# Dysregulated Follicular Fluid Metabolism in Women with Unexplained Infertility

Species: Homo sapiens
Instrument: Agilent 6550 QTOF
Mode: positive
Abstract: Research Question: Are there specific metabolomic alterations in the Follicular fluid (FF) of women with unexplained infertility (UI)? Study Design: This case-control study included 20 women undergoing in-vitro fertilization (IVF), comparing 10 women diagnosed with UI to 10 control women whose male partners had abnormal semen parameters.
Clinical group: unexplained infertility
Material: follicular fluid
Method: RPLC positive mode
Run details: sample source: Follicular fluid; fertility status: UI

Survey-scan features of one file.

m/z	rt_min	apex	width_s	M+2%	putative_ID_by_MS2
616.5453	10.47	3.0e4	21	-
474.1059	10.47	3.0e4	18	-
409.3795	10.47	2.9e4	19	-
579.4894	10.47	2.7e4	21	-
591.4566	10.47	2.6e4	28	-
447.3453	10.47	2.5e4	21	-
609.2763	10.47	2.4e4	34	-
492.4013	10.47	2.1e4	25	-
416.3612	10.47	2.0e4	18	-
628.5426	10.47	1.9e4	21	-
551.4631	10.47	1.9e4	15	-
624.5493	10.52	6.5e4	19	28
862.6195	10.52	5.6e4	15	15
884.6010	10.52	4.9e4	15	-
561.4822	10.52	4.6e4	21	13
598.5342	10.52	3.9e4	19	-
647.5070	10.52	3.9e4	21	27
672.5704	10.52	3.8e4	21	-
492.4730	10.52	3.4e4	19	-
673.5246	10.57	1.9e5	17	-	SM 32:2;O2, C37H73N2O6P [M+H]+
368.4224	10.57	7.2e4	21	-
355.2817	10.57	6.0e4	14	-
682.5581	10.57	5.1e4	17	-
518.4890	10.57	4.8e4	17	-
700.5670	10.57	4.2e4	12	-
590.4527	10.57	4.0e4	21	-
680.5743	10.57	2.8e4	12	-
585.4276	10.57	2.2e4	17	-
604.5204	10.57	2.2e4	21	-
818.5496	10.57	2.1e4	17	-
722.5479	10.57	2.0e4	12	-
521.3743	10.57	1.9e4	16	-
698.5827	10.57	1.9e4	17	-
584.4185	10.57	1.9e4	21	-
531.4056	10.62	8.3e5	18	9
430.3767	10.62	1.7e5	18	-
544.4542	10.62	1.5e5	18	7
431.3844	10.62	1.4e5	16	-	C29H51O2+
576.4637	10.62	1.0e5	18	-
697.5209	10.62	5.1e4	16	-
553.3879	10.62	3.1e4	12	-
656.5748	10.62	2.5e4	14	-
165.0895	10.62	1.9e4	27	-
675.5405	10.67	1.2e6	18	10	SM 32:1;O2, C37H75N2O6P [M+H]+
520.5059	10.67	3.4e5	16	6	Cer 34:1;O2, C34H67NO3 [M+H-H2O]+
568.4241	10.67	2.0e5	12	9
429.3701	10.67	1.9e5	21	-	C29H49O2+
723.5376	10.67	1.0e5	15	-	C39H77N2NaO6P+
592.4627	10.67	9.0e4	18	-
551.4204	10.67	3.7e4	15	-
264.2664	10.67	2.5e4	21	-
512.4639	10.67	2.4e4	18	-
567.4158	10.67	2.2e4	21	-
502.4935	10.67	2.1e4	16	-
476.3613	10.67	2.0e4	15	-
538.4789	10.67	1.9e4	18	-
701.5561	10.71	3.2e6	18	-	SM 34:2;O2, C39H77N2O6P [M+H]+
572.4842	10.71	3.1e4	12	-
719.5638	10.71	2.4e4	27	-
549.4061	10.71	2.3e4	15	-
379.3514	10.71	1.9e4	24	-
610.5367	10.71	1.9e4	15	-
540.5290	10.71	1.8e4	15	-
689.5554	10.78	2.5e5	18	8
537.5322	10.78	2.5e5	12	-
725.5517	10.78	1.3e5	18	-
727.5685	10.78	9.1e4	18	-
582.5883	10.78	2.5e4	12	-
452.4788	10.78	2.4e4	12	-
282.2773	10.78	2.3e4	18	-
798.5585	10.78	2.2e4	18	-
703.5718	10.82	5.9e6	18	10
184.0724	10.82	2.3e5	15	-	C5H15NO4P+
730.5340	10.82	9.2e4	15	-
754.5342	10.82	4.5e4	15	-
740.5180	10.82	3.9e4	15	-
774.5567	10.82	3.5e4	18	-
716.5193	10.82	2.0e4	18	-
778.5333	10.82	1.9e4	13	-
756.5500	10.87	3.2e5	16	-	PC 34:3, C42H78NO8P [M+H]+
780.5498	10.87	2.9e5	16	-
729.5864	10.87	2.4e5	20	-	SM 36:2;O2, C41H81N2O6P [M+H]+
708.5083	10.87	1.8e5	11	11
663.4495	10.87	1.0e5	16	9
764.5181	10.87	6.4e4	15	-	C43H75NO8P+
804.5479	10.87	4.8e4	16	-	C46H79NO8P+
724.5247	10.87	4.7e4	14	-
565.5622	10.87	4.4e4	16	7
706.5334	10.87	3.3e4	16	-
732.5494	10.92	1.0e5	21	-
750.5386	10.92	4.1e4	14	-
748.5249	10.92	3.6e4	16	-	C43H75NO7P+
744.5510	10.92	2.9e4	14	-
480.5100	10.92	2.6e4	16	6
830.5630	10.92	2.2e4	21	-
782.5660	10.96	2.7e6	25	25
758.5662	10.96	2.7e6	31	-
806.5664	10.96	8.6e5	28	-	PC 38:6, C46H80NO8P [M+H]+
731.6005	10.96	7.6e4	60	-	SM 36:1;O2, C41H83N2O6P [M+H]+
752.5529	10.96	1.9e4	19	-
808.5802	11.13	3.7e5	45	-
832.5784	11.13	2.8e4	57	-
766.5686	11.17	4.5e4	45	-	PC O-36:5, C44H80NO7P [M+H]+
466.5309	11.17	1.9e4	14	-
463.4444	11.23	1.9e4	22	5
494.5623	11.29	4.9e4	17	8
792.5837	11.29	2.6e4	52	-
768.5843	11.34	8.6e4	52	-	PC O-36:4, C44H82NO7P [M+H]+
742.5687	11.34	3.2e4	55	-	PC O-34:3, C42H80NO7P [M+H]+
522.5933	11.41	5.7e4	23	7
760.5815	11.49	8.7e5	51	-
794.6012	11.49	1.1e5	45	-	PC O-38:5, C46H84NO7P [M+H]+
734.5652	11.49	7.6e4	41	9
757.6167	11.54	3.2e4	45	-
786.5981	11.66	2.5e6	33	28	PC 36:2, C44H84NO8P [M+H]+
810.5975	11.66	2.1e6	36	-	PC 38:4, C46H84NO8P [M+H]+
834.5975	11.66	4.7e5	33	-	C48H85NO8P+
770.5995	11.66	4.1e4	39	-
744.5846	11.66	3.9e4	43	-
820.6155	11.66	3.5e4	33	-
812.6113	11.71	9.2e5	29	21
836.6115	11.71	3.1e5	29	-
762.5926	11.71	1.6e5	35	6
796.6166	11.71	1.5e5	31	21
838.6265	11.71	1.4e5	24	14
809.6473	11.71	8.8e4	38	-
533.5235	11.71	7.6e4	19	6
746.6014	11.71	6.1e4	31	15
822.6315	11.71	5.4e4	26	-
811.6645	11.78	1.0e6	45	-	SM 42:3;O2, C47H91N2O6P [M+H]+
785.6497	11.78	4.4e5	45	-	SM 40:2;O2, C45H89N2O6P [M+H]+
759.6323	11.78	1.9e5	45	-	SM 38:1;O2, C43H87N2O6P [M+H]+
184.0721	11.78	8.0e4	19	-	C5H15NO4P+
824.6467	11.78	5.4e4	27	25	PC O-40:4, C48H90NO7P [M+H]+
848.6470	11.78	4.2e4	26	-	PC O-42:6, C50H90NO7P [M+H]+
772.6149	11.78	3.7e4	26	-
874.6624	11.78	2.1e4	42	-
788.6669	11.82	3.5e5	56	-
376.2574	11.82	3.1e5	64	3	C21H34N3O3+
367.3334	11.82	6.2e4	46	-
773.6468	11.82	4.9e4	47	16	SM 39:1;O2, C44H89N2O6P [M+H]+
850.6626	11.82	4.5e4	42	-	PC O-42:5, C50H92NO7P [M+H]+
846.7488	11.82	4.4e4	16	-
896.7640	11.82	3.4e4	19	-
870.7484	11.82	3.0e4	16	-
573.4832	11.82	2.5e4	16	-
922.7788	11.82	2.1e4	22	-
829.7086	11.82	2.0e4	115	-
900.7972	11.89	3.3e5	22	-
872.7655	11.89	1.5e5	22	-
855.7382	11.89	1.0e5	15	-
898.7804	11.89	9.9e4	22	-
575.4996	11.89	9.4e4	18	-
848.7645	11.89	6.4e4	26	-
924.7952	11.89	6.2e4	22	-
877.6969	11.89	3.6e4	18	-
599.4991	11.89	3.5e4	19	-
549.4836	11.89	3.3e4	19	-
853.7157	11.89	2.8e4	29	-
561.5534	11.89	2.3e4	19	10
874.7814	11.93	2.9e5	22	-
799.6647	11.93	1.8e5	49	-	SM 41:2;O2, C46H91N2O6P [M+H]+
601.5152	11.93	9.7e4	18	-
926.8110	11.93	9.6e4	42	-
857.7530	11.93	8.6e4	18	29
879.7269	11.93	5.9e4	31	-
881.7497	11.93	4.7e4	33	-
551.4989	11.93	4.0e4	22	8
880.7190	11.93	3.2e4	74	-
888.7946	11.93	2.6e4	40	-
950.8095	11.93	1.9e4	40	-
902.8129	11.98	4.5e5	44	-
577.5152	11.98	1.1e5	22	10
928.8264	11.98	8.8e4	47	-
603.5298	11.98	5.3e4	22	19
883.7663	11.98	2.5e4	22	-
876.7964	12.03	2.6e5	35	-
850.7788	12.03	4.5e4	28	-
649.5865	12.03	2.1e4	31	29
952.8247	12.03	1.9e4	47	-
904.8272	12.08	2.9e5	43	18
930.8414	12.15	7.0e4	40	-
161.1311	12.15	2.3e4	49	-	C12H17+
369.3497	12.19	2.8e6	47	3	C27H45+
813.6805	12.19	2.0e6	56	-	SM 42:2;O2, C47H93N2O6P [M+H]+
787.6644	12.19	6.8e5	68	-
801.6804	12.19	2.8e5	84	12
876.6791	12.19	6.7e4	56	-
827.6938	12.19	2.4e4	84	-
790.6751	12.19	2.1e4	63	-
243.2089	12.19	1.9e4	46	-
147.1159	12.19	1.9e4	49	-	C11H15+
671.5700	12.24	1.4e5	38	24
878.6958	12.24	1.0e5	49	-	PC O-44:5, C52H96NO7P [M+H]+
695.5692	12.24	4.2e4	43	19
852.6786	12.24	3.7e4	60	-	PC O-42:4, C50H94NO7P [M+H]+
315.2297	12.29	1.1e5	28	-
902.6953	12.29	1.9e4	59	-
421.3150	12.33	2.1e5	70	3
854.6943	12.33	2.0e4	48	-
